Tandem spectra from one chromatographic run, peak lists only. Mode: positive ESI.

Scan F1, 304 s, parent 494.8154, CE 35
m/z	Rel. Int.
453.8902	999
471.3115	129

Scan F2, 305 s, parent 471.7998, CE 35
m/z	Rel. Int.
176.8781	157
247.7513	464
305.3123	184
320.9935	284
371.3587	209
381.8454	335
384.3275	209
399.0182	158
402.2058	145
411.2192	107
415.4525	196
420.1865	222
427.3299	366
430.1320	999
430.8312	184
444.7910	209
447.3657	347
448.5268	158
451.4205	351
453.5096	711
454.4140	196
462.6998	244

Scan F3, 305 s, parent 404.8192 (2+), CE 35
m/z	Rel. Int.
146.9313	52
243.6705	67
254.0811	40
280.3303	86
284.0226	37
287.1324	37
326.2164	37
327.0035	45
345.5271	59
350.1437	45
358.0546	59
359.4439	63
362.9308	72
363.9093	999
375.3014	77
381.9084	45
384.0836	616
386.2455	37
387.2072	77
389.2137	47
396.1208	161
468.2733	37

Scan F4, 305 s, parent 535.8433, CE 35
m/z	Rel. Int.
221.0972	290
311.9638	944
392.3878	318
424.2020	684
448.7179	207
484.5587	445
491.9598	290
507.4547	543
516.0651	750
517.9559	999
526.5338	403

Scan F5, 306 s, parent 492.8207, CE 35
m/z	Rel. Int.
369.1555	239
380.1042	613
451.8686	999
462.9881	200
469.2543	408
472.4682	424
474.7951	278

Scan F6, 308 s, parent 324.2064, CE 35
m/z	Rel. Int.
212.1245	37
268.1217	999

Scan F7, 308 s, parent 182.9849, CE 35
m/z	Rel. Int.
104.9149	92
123.0140	39
129.0042	119
138.9917	41
146.9721	577
154.9556	121
159.8401	234
165.0182	999

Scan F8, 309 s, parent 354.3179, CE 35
m/z	Rel. Int.
295.1729	40
313.1936	999
326.3789	34
331.0177	454

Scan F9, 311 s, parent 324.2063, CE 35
m/z	Rel. Int.
212.0793	36
268.1183	999

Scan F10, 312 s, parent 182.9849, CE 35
m/z	Rel. Int.
68.9496	44
104.9561	60
128.9606	76
138.8569	41
147.0004	535
155.0505	56
164.9363	999

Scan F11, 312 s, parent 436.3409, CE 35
m/z	Rel. Int.
391.0785	999
394.8857	56
412.7849	32
424.5027	34

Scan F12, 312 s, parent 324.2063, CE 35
m/z	Rel. Int.
212.0543	35
268.1272	999
269.2318	525

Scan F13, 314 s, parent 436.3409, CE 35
m/z	Rel. Int.
391.1161	999

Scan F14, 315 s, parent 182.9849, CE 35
m/z	Rel. Int.
141.8696	999
146.9149	40
165.0394	80

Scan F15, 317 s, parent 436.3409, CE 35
m/z	Rel. Int.
391.0960	999

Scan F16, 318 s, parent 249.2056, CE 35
m/z	Rel. Int.
100.9958	33
114.8855	265
117.0105	80
172.9503	999
175.0682	153
203.0910	293
205.1055	44
208.0093	73
220.9339	67
231.1297	179

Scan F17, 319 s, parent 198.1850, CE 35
m/z	Rel. Int.
68.9239	380
70.9361	160
71.9313	161
80.9278	435
82.9526	711
85.9077	189
92.9661	360
95.0755	371
96.8907	999
99.9977	217
106.9217	572
109.0566	117
110.9850	399
114.0178	306
121.0011	532
125.0434	171
128.0650	373
135.1427	134
156.0986	127
156.9167	291
163.1573	147
180.1009	289

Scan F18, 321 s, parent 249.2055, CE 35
m/z	Rel. Int.
100.9508	64
114.8979	352
116.9364	96
172.9786	999
175.0824	73
203.0366	188
207.9839	69
221.1674	48
231.0041	257

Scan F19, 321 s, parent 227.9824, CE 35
m/z	Rel. Int.
186.8825	999
209.1199	32
210.0737	41

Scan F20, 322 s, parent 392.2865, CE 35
m/z	Rel. Int.
148.9036	999
149.9692	386
166.9804	119
168.0131	265
245.9776	84
278.9772	75
279.9670	390
335.7218	85
350.9199	222
368.8843	57
383.0896	43

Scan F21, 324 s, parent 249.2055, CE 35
m/z	Rel. Int.
100.9264	55
114.9378	308
116.8872	110
172.9644	999
174.9745	99
193.0645	33
203.0835	138
207.9239	86
221.0113	79
228.1491	39
231.1046	159

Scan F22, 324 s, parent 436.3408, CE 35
m/z	Rel. Int.
306.1489	42
358.0069	35
363.7304	51
372.8610	120
390.9868	276
392.0041	999
395.9186	117
416.3058	93
419.0992	117

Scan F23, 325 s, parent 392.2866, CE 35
m/z	Rel. Int.
148.9739	999
149.9599	394
166.9677	251
244.2997	68
252.0492	50
260.2785	55
279.8628	263
291.9564	42
303.0611	150
306.9080	63
310.7264	50
312.0567	72
331.6841	121
335.8944	37
348.1608	50
351.1107	263
363.7162	41
374.3149	50
383.9995	86

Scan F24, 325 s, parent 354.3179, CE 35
m/z	Rel. Int.
308.1198	38
313.2545	999
331.0490	529

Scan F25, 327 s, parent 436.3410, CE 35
m/z	Rel. Int.
145.1887	49
372.8004	109
392.0410	999
395.7358	35
428.1517	242

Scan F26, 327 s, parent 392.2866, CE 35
m/z	Rel. Int.
148.8809	999
149.8918	350
167.9149	57
280.0556	57
286.2151	34
287.0934	54
329.8487	31
346.3263	82
350.8840	41
372.0645	63

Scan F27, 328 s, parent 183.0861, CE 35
m/z	Rel. Int.
141.8193	999
146.9182	67
165.0133	113

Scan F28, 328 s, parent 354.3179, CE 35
m/z	Rel. Int.
313.1834	999
326.2982	204
331.1376	472

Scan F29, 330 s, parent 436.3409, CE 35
m/z	Rel. Int.
308.7936	40
364.3507	68
391.2713	303
392.2316	999
396.0136	64
405.7316	51
428.2184	207

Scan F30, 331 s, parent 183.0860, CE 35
m/z	Rel. Int.
141.8227	999
146.9572	65
164.9241	109

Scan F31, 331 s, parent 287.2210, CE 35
m/z	Rel. Int.
94.0354	75
118.8705	243
122.0271	149
129.9782	83
173.1140	146
177.1414	234
185.1563	91
186.9695	106
200.8956	290
202.9981	938
215.0955	122
223.2246	168
224.9367	450
231.2257	98
241.0396	180
245.9226	729
259.1646	190
263.8303	83
268.1741	310
269.0998	999

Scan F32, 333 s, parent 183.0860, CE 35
m/z	Rel. Int.
141.8244	999
146.9194	55
165.0206	108

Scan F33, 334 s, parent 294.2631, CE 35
m/z	Rel. Int.
173.0438	38
249.0083	999
252.9873	101
276.1553	40

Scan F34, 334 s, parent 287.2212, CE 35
m/z	Rel. Int.
124.9873	90
135.0704	155
173.1446	61
176.8620	69
186.8045	155
201.0465	112
203.1323	648
216.1255	89
222.9651	125
224.9124	309
231.2576	112
246.0887	613
268.2672	274
269.2178	999
278.2291	127
284.0518	111

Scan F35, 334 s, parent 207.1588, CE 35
m/z	Rel. Int.
88.8700	265
132.9651	505
137.0167	36
144.9692	420
146.9726	30
151.0228	999
161.0911	90
163.0143	50
165.9487	61
186.0104	31
189.0152	303

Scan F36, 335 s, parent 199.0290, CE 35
m/z	Rel. Int.
69.0000	515
71.8833	194
78.9585	275
80.9104	384
82.9937	999
85.8721	252
92.9297	320
94.9125	503
96.9707	880
99.9863	491
106.9876	616
110.9269	619
113.9966	271
121.0308	435
124.9987	284
125.9393	168
128.1260	217
135.1175	226
157.9452	408
163.0951	212
180.1585	257
181.0147	386

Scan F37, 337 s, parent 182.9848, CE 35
m/z	Rel. Int.
141.8154	999
146.9983	42
165.0454	80

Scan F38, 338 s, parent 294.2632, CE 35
m/z	Rel. Int.
249.0529	999
253.0500	47
275.9768	60

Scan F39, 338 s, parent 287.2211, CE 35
m/z	Rel. Int.
157.9207	83
160.9668	139
183.1089	159
186.9043	141
203.1087	925
216.9025	68
222.9095	83
224.9859	155
226.1070	83
229.1296	172
230.1727	83
240.8974	119
242.8884	146
245.2972	262
246.0374	275
248.8465	97
251.1538	97
258.1162	90
260.2621	83
268.2212	158
269.0821	999
273.0812	126

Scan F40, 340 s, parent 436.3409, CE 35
m/z	Rel. Int.
278.9049	41
391.0308	999

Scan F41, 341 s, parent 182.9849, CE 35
m/z	Rel. Int.
104.9286	83
111.0743	34
128.9990	55
138.9786	61
146.9970	638
155.0997	72
159.8380	207
164.9713	999
166.9484	37

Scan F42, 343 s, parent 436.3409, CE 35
m/z	Rel. Int.
391.0504	999

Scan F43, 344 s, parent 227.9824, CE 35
m/z	Rel. Int.
186.8739	999
210.0624	37

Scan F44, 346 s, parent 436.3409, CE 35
m/z	Rel. Int.
391.1561	999

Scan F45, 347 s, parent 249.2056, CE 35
m/z	Rel. Int.
100.9551	68
114.8620	294
117.0063	88
173.0228	999
174.9803	49
193.0812	31
203.0789	58
231.0217	109

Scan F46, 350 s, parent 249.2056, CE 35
m/z	Rel. Int.
116.9626	143
172.9008	999
174.9832	98
203.1475	90
231.0400	132

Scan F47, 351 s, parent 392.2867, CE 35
m/z	Rel. Int.
148.9571	999
149.9721	350
166.9871	69
167.8084	46
181.0100	31
261.8168	191
279.1462	58
280.1179	194
313.0129	40
374.1452	113
377.7242	46
388.2279	40

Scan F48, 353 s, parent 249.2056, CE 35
m/z	Rel. Int.
100.9113	48
114.8442	311
116.9231	85
173.0088	999
174.9180	90
207.9159	74
231.0017	105

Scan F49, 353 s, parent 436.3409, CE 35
m/z	Rel. Int.
149.9686	71
199.1626	51
329.2306	45
364.3700	200
372.8101	36
391.1288	171
392.1810	999
393.3419	32
396.1110	48
411.7434	45
425.6824	38
428.4927	200

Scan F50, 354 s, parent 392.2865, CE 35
m/z	Rel. Int.
120.9424	59
148.9854	999
149.9964	400
166.8089	183
168.0213	47
261.2802	94
280.2366	238
299.8734	31
302.9300	140
312.9682	67
351.1632	59
351.7912	63
373.9300	110
379.0347	75
379.7344	48

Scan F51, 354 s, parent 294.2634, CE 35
m/z	Rel. Int.
249.1059	999
253.0684	110
253.9671	41
276.1808	65

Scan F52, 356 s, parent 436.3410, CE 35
m/z	Rel. Int.
363.8523	49
390.9942	151
392.1095	999

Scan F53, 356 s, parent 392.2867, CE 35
m/z	Rel. Int.
148.9348	999
149.9492	298
166.9867	343
167.8689	179
227.0931	41
279.0523	171
279.8544	123
345.7900	58
347.0457	51
347.7759	51
350.3733	79
351.3123	38
380.7740	30

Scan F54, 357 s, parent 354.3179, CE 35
m/z	Rel. Int.
313.2674	999
331.1506	443

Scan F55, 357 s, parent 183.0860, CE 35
m/z	Rel. Int.
141.8403	999
147.0103	73
165.0250	115

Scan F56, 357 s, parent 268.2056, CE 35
m/z	Rel. Int.
130.1028	70
131.0554	46
168.0338	76
169.2206	42
182.1829	999
183.0900	312
184.2133	100
190.1761	40
196.1059	420
197.0554	382
198.1731	77
210.1719	46
212.1293	250
214.0632	77
223.0008	36
226.9859	279
240.2299	81
250.0850	126
253.0771	50

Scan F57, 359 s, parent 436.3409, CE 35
m/z	Rel. Int.
363.8355	45
372.7104	76
375.0577	31
391.3367	486
392.2568	999
405.3587	50
416.4750	42
423.8446	37
425.2640	87
428.2158	95
432.8136	44

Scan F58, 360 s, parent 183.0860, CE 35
m/z	Rel. Int.
104.8698	63
110.9831	35
123.0424	52
128.9489	90
146.9996	502
159.8281	128
165.0077	999

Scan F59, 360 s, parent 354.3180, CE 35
m/z	Rel. Int.
295.3179	62
313.2516	999
323.1489	39
331.1962	613
336.1813	120

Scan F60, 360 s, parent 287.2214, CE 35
m/z	Rel. Int.
123.0288	75
125.0608	75
130.8745	69
136.9548	75
148.9687	69
188.8253	105
200.9947	132
203.1413	471
204.9016	152
212.8802	57
224.9004	180
240.9611	87
242.3029	86
245.9034	492
258.7460	243
269.1507	999
271.0604	87

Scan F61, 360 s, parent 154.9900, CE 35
m/z	Rel. Int.
84.9351	47
96.9453	71
99.0507	35
109.0207	473
119.1160	43
122.8897	51
127.0332	71
136.9845	999
138.0228	35

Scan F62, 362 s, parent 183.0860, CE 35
m/z	Rel. Int.
141.8306	999
147.0124	68
165.0673	111

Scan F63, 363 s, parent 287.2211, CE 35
m/z	Rel. Int.
161.1436	45
186.9355	143
189.0403	66
200.1562	45
201.1909	88
203.0146	596
225.0504	232
227.1641	132
241.0114	127
243.1846	61
245.9486	455
269.1345	999
279.2364	77

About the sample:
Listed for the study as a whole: Petroselinum crispum, blank sample
Mass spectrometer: LTQ-FT (Thermo Fisher Scientific)
Run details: organism: Petroselinum crispum; tissue: root; treatment: cultivation shelf grown, 15N labeled; cultivar: Paramount
Dataset: LC-MS analysis of parsley
Accession: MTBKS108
